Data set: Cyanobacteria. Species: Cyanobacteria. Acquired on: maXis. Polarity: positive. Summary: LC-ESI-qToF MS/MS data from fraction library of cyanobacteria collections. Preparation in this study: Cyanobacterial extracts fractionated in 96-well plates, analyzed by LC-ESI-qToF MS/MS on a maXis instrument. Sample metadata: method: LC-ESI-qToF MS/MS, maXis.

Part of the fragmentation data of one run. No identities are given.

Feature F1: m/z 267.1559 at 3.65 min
98.981 65
124.023 69
125.029 65
131.094 77
139.109 59
144.092 71
146.101 88
149.092 59
149.138 83
150.139 74
153.070 62
165.088 63
171.098 94
173.097 112
177.095 63
177.127 57
181.098 65
187.115 69
213.003 80
213.160 71
225.052 83
227.144 55
230.133 74
231.124 82
232.148 68
236.119 72
247.104 62
248.976 62
265.067 65
265.098 74
265.153 75
267.157 999

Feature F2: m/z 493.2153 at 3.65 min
107.085 75
123.087 82
137.016 82
161.089 72
166.116 84
167.021 74
173.076 69
175.069 64
177.095 80
178.996 67
191.113 90
213.899 80
215.068 72
234.123 62
245.103 65
247.123 82
248.103 65
248.141 92
252.098 82
262.189 82
263.095 72
264.175 65
270.130 180
271.127 77
286.162 69
310.170 77
321.124 65
367.106 67
399.114 87
423.225 61
426.285 61
427.148 75
439.248 70
459.132 64
491.337 98
493.214 999

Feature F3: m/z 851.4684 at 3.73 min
107.085 57
145.102 57
189.088 72
191.042 50
227.111 68
229.119 51
251.094 57
253.167 51
261.947 55
263.102 55
284.169 49
292.149 60
317.187 61
327.168 53
333.100 62
361.196 55
376.844 62
389.197 60
410.232 49
414.244 51
435.261 71
437.192 999
438.196 299
439.203 70
444.230 60
447.315 67
449.279 55
472.240 64
531.301 54
559.329 50
717.473 53
762.717 73
777.109 53
848.445 56
849.463 87
851.480 253

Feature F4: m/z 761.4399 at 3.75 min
113.099 74
133.066 74
135.087 91
201.159 69
205.090 72
231.097 78
245.115 77
255.147 77
259.133 77
277.226 80
279.159 77
291.143 69
313.167 77
316.172 77
331.186 66
334.172 86
342.175 66
343.157 85
371.220 81
373.190 80
408.850 83
413.234 86
414.256 99
416.215 80
434.265 70
437.195 999
438.197 283
439.201 127
453.191 86
475.134 69
479.164 85
493.185 72
523.294 75
676.031 72
759.429 83
761.445 183

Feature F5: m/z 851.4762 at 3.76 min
105.072 57
131.090 45
173.102 38
183.110 45
187.079 45
189.091 42
205.056 45
224.122 45
226.949 73
249.107 42
249.145 43
262.121 43
297.902 37
303.157 45
321.213 37
330.855 37
331.186 42
352.885 43
356.370 39
361.166 44
385.228 43
421.221 41
434.302 48
436.279 45
437.123 38
437.193 999
438.196 257
439.199 87
441.194 40
455.251 52
512.225 38
519.308 54
529.289 39
666.158 40
849.450 78
851.478 107

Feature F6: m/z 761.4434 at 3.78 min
151.114 41
161.059 45
165.133 60
182.883 43
188.017 42
203.105 43
213.047 43
218.079 42
231.139 41
263.134 60
278.112 47
282.113 39
287.089 41
312.256 52
323.690 45
329.185 47
342.965 47
345.165 49
347.185 98
348.851 41
349.163 41
349.193 62
351.297 40
396.870 42
397.108 51
437.192 999
438.195 313
439.200 149
453.172 63
489.298 48
530.187 42
554.805 44
577.316 51
625.123 41
628.347 44
761.440 67

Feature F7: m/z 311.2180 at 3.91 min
105.072 52
109.105 45
119.086 36
123.116 39
128.085 48
131.092 46
136.977 45
137.093 35
148.085 40
149.031 50
173.065 56
177.121 36
183.128 36
185.131 36
186.022 41
193.055 36
199.143 36
203.176 42
207.101 51
213.128 42
227.142 67
231.245 36
233.153 36
235.129 75
242.111 46
246.113 39
249.148 36
269.180 36
271.135 144
272.124 36
273.187 49
275.202 38
279.092 40
309.161 51
309.204 60
311.219 999

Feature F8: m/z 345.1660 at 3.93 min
101.061 52
135.078 46
136.050 58
143.086 55
150.103 43
163.078 57
177.105 44
179.073 44
189.907 53
190.946 44
190.968 49
191.104 81
193.083 46
196.040 44
199.030 46
199.148 44
203.034 50
206.169 46
209.118 46
211.142 44
213.134 43
243.159 43
246.126 70
267.169 44
270.075 58
271.127 62
275.103 45
275.242 45
277.207 55
301.144 45
303.164 88
304.840 44
313.935 44
343.189 59
343.224 59
345.165 999

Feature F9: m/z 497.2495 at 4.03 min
121.099 63
129.067 77
132.051 59
139.004 58
145.096 82
149.129 75
166.091 85
173.076 65
177.153 58
195.099 71
218.867 60
220.120 61
226.962 63
230.094 78
232.033 59
236.153 64
243.041 65
248.075 68
248.148 115
253.081 73
271.084 65
276.178 999
277.175 94
293.126 64
295.133 101
316.933 59
343.061 59
373.156 128
389.133 59
416.297 61
419.177 60
429.703 67
451.202 59
465.324 78
473.521 71
497.248 655

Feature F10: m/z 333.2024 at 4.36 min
93.067 80
100.989 82
125.098 108
127.071 106
135.082 106
143.081 257
146.111 91
159.121 104
161.056 84
169.088 95
176.082 121
179.964 147
187.115 110
195.099 82
209.150 88
215.140 93
223.148 89
227.078 99
233.220 84
239.104 91
248.100 82
253.934 80
254.045 95
257.971 99
261.159 91
269.164 80
271.175 80
275.057 91
293.211 89
295.196 82
315.194 97
315.245 80
317.207 82
329.098 84
331.210 183
333.206 999

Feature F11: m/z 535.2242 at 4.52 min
101.058 30
162.091 30
163.081 35
174.138 32
183.115 29
187.112 27
191.036 26
206.027 32
220.040 31
223.018 27
229.164 36
232.042 26
244.178 44
253.084 39
257.115 29
263.044 28
264.709 32
265.966 27
271.169 31
282.169 28
284.108 31
288.102 107
309.108 34
322.971 38
337.166 32
349.092 32
349.178 28
359.137 28
402.203 30
411.163 30
413.184 35
442.216 30
453.223 36
533.261 27
533.317 39
535.227 999

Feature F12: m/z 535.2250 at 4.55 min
106.031 41
133.051 42
135.011 37
136.070 36
137.074 32
154.096 32
162.086 31
192.010 55
203.141 42
206.049 36
211.148 42
215.103 35
219.117 42
223.140 35
231.151 42
234.057 37
241.115 36
244.174 91
288.097 88
317.134 43
387.317 32
400.303 37
401.184 32
408.987 32
416.004 40
423.221 32
453.199 53
453.236 31
454.215 33
455.208 55
460.169 36
488.146 34
499.206 34
528.598 33
533.278 35
535.228 999

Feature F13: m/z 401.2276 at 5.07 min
144.092 137
147.078 207
167.008 118
169.077 116
173.091 125
180.076 123
219.099 366
227.102 200
227.141 116
229.116 184
231.131 127
233.004 116
235.124 123
243.762 125
259.130 382
269.154 189
274.156 282
275.129 319
275.272 121
291.150 289
299.165 123
312.164 141
315.158 774
325.165 162
355.189 180
356.145 118
358.120 123
373.240 127
381.206 121
383.224 182
384.224 146
385.236 223
399.212 344
399.268 146
399.313 196
401.230 999

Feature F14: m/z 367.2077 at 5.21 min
97.060 83
109.099 66
117.077 78
127.074 76
143.088 106
147.116 76
179.101 369
193.089 71
193.219 83
204.113 73
205.099 79
211.088 78
221.137 73
227.143 65
238.113 78
251.094 91
252.133 94
259.265 99
263.167 98
264.123 68
266.123 71
267.115 88
279.129 81
280.144 69
287.158 192
291.201 84
293.135 987
294.139 241
297.130 69
311.205 76
335.243 81
349.195 76
353.278 84
364.222 83
365.217 119
367.209 999

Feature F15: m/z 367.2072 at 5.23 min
137.093 35
165.131 54
179.106 162
180.108 37
181.103 43
185.013 40
193.075 38
198.032 34
199.038 39
207.130 51
227.063 40
228.993 35
235.132 40
237.160 35
251.123 43
252.132 129
254.146 38
255.112 41
269.154 56
279.119 44
287.163 41
289.214 36
290.844 40
291.214 51
291.833 36
293.136 805
294.141 156
295.144 35
309.165 41
348.899 35
349.194 137
350.265 61
364.262 40
365.192 50
365.259 39
367.208 999

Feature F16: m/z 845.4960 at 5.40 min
154.118 73
157.098 110
223.030 69
223.101 72
229.116 139
229.201 88
245.109 116
251.094 78
253.059 70
258.156 83
275.106 76
277.139 158
285.146 69
289.075 97
325.218 81
327.123 72
328.211 69
339.193 72
341.169 92
345.210 81
353.199 72
355.180 70
369.212 73
385.134 76
395.210 72
417.228 97
439.251 100
447.197 73
463.308 81
495.307 88
595.379 72
613.025 81
690.897 70
842.561 86
843.498 161
845.502 999

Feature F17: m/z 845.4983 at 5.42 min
125.098 71
177.088 114
189.085 84
217.125 74
219.117 81
220.026 72
229.118 135
233.108 68
238.093 70
243.141 74
245.114 67
247.134 70
257.152 136
259.137 68
272.134 82
277.141 78
281.829 71
297.199 84
315.203 75
317.178 79
331.186 68
335.218 84
336.184 67
347.180 72
356.183 123
366.923 68
367.900 68
417.229 115
445.261 77
451.236 92
453.228 87
454.235 68
517.306 106
681.279 77
843.483 211
845.501 999

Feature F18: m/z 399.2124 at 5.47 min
131.978 120
132.097 92
143.079 82
145.102 102
151.075 86
159.075 106
161.127 90
178.097 94
179.034 118
207.139 124
217.128 92
219.070 98
219.102 104
220.103 116
244.144 98
249.120 84
259.130 86
260.138 100
267.132 134
271.131 104
293.126 108
295.195 84
311.157 86
313.140 84
315.164 106
324.149 86
327.155 92
328.193 96
341.165 118
353.173 651
354.175 336
356.063 88
382.226 94
384.225 172
397.190 110
399.214 999

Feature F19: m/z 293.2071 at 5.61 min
91.052 61
95.053 57
95.086 48
99.044 57
110.076 53
115.072 54
120.094 47
121.098 71
123.079 49
131.087 100
140.156 52
145.105 70
147.123 52
149.023 130
160.134 103
161.138 57
163.110 92
165.090 54
167.039 56
179.120 60
181.128 62
191.105 52
203.105 53
213.131 50
214.164 49
217.122 52
219.144 48
225.118 50
227.145 59
228.146 47
250.936 47
263.125 61
273.212 77
274.191 64
291.155 81
293.209 999

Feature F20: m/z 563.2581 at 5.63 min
95.092 86
119.088 86
133.100 84
136.058 118
153.021 98
157.018 90
163.067 95
169.013 91
173.073 97
199.038 104
200.045 84
221.117 152
226.954 165
235.130 95
244.150 84
247.064 90
279.099 95
293.204 152
331.129 949
332.138 351
342.207 93
357.149 88
363.139 152
379.872 111
413.177 115
431.179 489
432.189 184
443.191 90
469.774 98
511.280 104
513.227 95
531.245 122
543.361 88
561.340 149
561.400 132
563.262 999

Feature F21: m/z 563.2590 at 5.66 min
119.086 66
121.060 59
125.098 58
161.057 105
199.072 62
209.074 65
221.116 247
222.124 58
224.921 63
227.105 63
237.047 63
273.179 105
275.128 62
276.170 59
308.885 69
330.120 68
331.130 514
332.135 139
337.100 59
343.138 62
347.123 121
361.132 106
363.136 60
365.144 93
375.115 58
429.265 81
431.178 235
432.184 95
467.292 58
487.224 64
506.167 65
519.984 62
529.249 86
561.245 81
561.337 90
563.263 999

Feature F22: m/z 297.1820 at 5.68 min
111.116 27
133.091 35
143.059 30
151.052 27
157.060 26
162.098 30
162.973 26
171.097 37
175.040 29
177.156 29
179.111 29
179.964 27
187.117 38
194.091 28
201.189 31
204.113 36
208.953 38
209.221 29
215.187 37
217.124 32
218.149 30
229.128 30
233.125 51
233.189 80
235.108 37
237.225 28
241.132 33
241.941 27
247.943 33
251.201 61
253.192 29
257.112 36
257.247 50
272.166 30
279.232 35
297.183 999

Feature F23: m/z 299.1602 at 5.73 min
109.070 26
119.056 31
128.061 33
131.019 28
139.044 46
141.069 26
145.052 39
145.102 33
162.104 35
169.016 30
177.053 35
177.111 45
182.112 33
190.973 39
191.149 33
200.130 34
201.128 31
203.111 39
209.106 36
215.080 29
225.059 30
229.091 44
235.209 35
240.983 26
243.175 26
251.201 27
255.182 30
257.243 31
258.275 78
259.169 27
261.185 30
271.173 33
284.035 37
287.130 29
297.181 321
299.162 999

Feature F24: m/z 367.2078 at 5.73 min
112.079 93
131.085 73
137.059 87
138.062 71
149.100 78
165.090 492
181.086 162
193.086 87
199.135 69
213.166 91
214.997 93
224.103 365
225.163 82
226.102 86
227.145 91
227.196 84
247.042 78
249.127 84
254.102 73
256.089 118
268.228 80
279.121 128
280.124 118
288.311 82
293.130 77
296.109 95
311.200 73
329.211 151
347.158 86
349.190 117
350.200 77
351.093 82
365.103 75
365.138 724
365.206 82
367.209 999

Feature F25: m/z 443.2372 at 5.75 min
119.088 89
125.047 107
137.054 98
143.110 98
155.024 111
160.123 122
161.094 96
177.090 122
187.080 94
190.130 98
195.133 107
205.083 999
206.093 150
218.129 111
219.105 94
243.138 111
245.115 641
246.115 105
257.118 100
261.111 96
275.123 100
281.148 105
285.144 120
287.093 109
306.173 92
355.102 94
369.211 102
371.229 107
385.155 94
385.237 94
397.194 209
409.233 92
422.325 92
427.231 100
441.296 209
443.237 131

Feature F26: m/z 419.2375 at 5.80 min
127.146 98
135.079 92
145.066 67
155.074 65
178.093 109
179.062 75
193.083 84
194.092 168
195.097 79
206.089 135
207.100 127
219.098 999
220.102 130
221.114 77
233.114 80
245.113 80
246.120 299
247.132 98
248.132 90
251.085 190
261.115 114
261.138 77
273.147 319
274.148 91
288.152 67
290.142 61
300.187 62
301.213 64
322.131 81
375.278 62
383.219 558
384.222 77
402.229 75
417.161 69
417.218 110
419.240 193

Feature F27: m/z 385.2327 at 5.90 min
104.932 80
137.096 89
141.072 81
146.113 80
147.083 81
159.118 76
165.095 74
167.073 115
169.093 81
170.101 83
175.108 81
182.104 78
189.132 87
196.040 100
198.138 85
201.127 85
203.107 126
207.108 89
214.147 85
219.118 96
220.130 105
227.138 80
231.149 78
237.136 94
241.153 78
269.148 80
283.161 78
287.194 78
301.179 78
323.197 85
343.228 89
365.267 98
367.267 80
369.255 87
383.213 96
385.234 999

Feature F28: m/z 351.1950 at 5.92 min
97.105 24
110.032 27
125.098 29
128.068 30
135.117 24
139.110 24
145.099 27
148.093 28
156.092 23
157.103 29
179.042 27
181.098 24
191.089 25
191.117 35
195.099 26
201.102 37
207.097 56
207.122 25
209.043 34
218.173 27
220.115 33
223.107 25
230.052 28
238.957 31
251.094 25
251.126 25
263.161 25
265.129 26
287.177 27
293.134 25
318.161 30
323.236 25
329.139 24
332.262 26
349.190 112
351.197 999

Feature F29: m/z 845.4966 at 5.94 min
120.081 75
134.062 91
160.093 78
161.058 83
162.058 75
163.213 92
177.089 130
189.093 99
217.120 133
219.097 97
229.119 135
245.063 81
245.113 89
245.152 141
246.128 91
247.133 144
249.121 83
255.178 75
257.151 75
259.138 94
289.137 88
293.131 194
325.209 78
345.200 146
347.193 75
351.197 91
381.204 77
393.196 100
393.291 94
401.236 77
428.239 75
482.303 75
496.161 80
663.147 77
843.494 138
845.504 999

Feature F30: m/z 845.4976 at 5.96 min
109.065 56
151.075 87
160.008 59
161.055 130
164.084 56
165.093 60
175.118 72
177.091 90
189.094 56
209.164 56
215.109 102
219.097 80
229.122 96
245.216 57
259.124 75
261.119 58
275.127 89
287.143 67
295.120 64
327.190 95
330.842 67
331.227 57
333.224 59
335.174 62
345.202 80
363.209 57
365.172 62
371.216 60
443.244 89
444.252 104
450.271 59
552.302 64
687.988 63
841.528 81
843.485 336
845.503 999
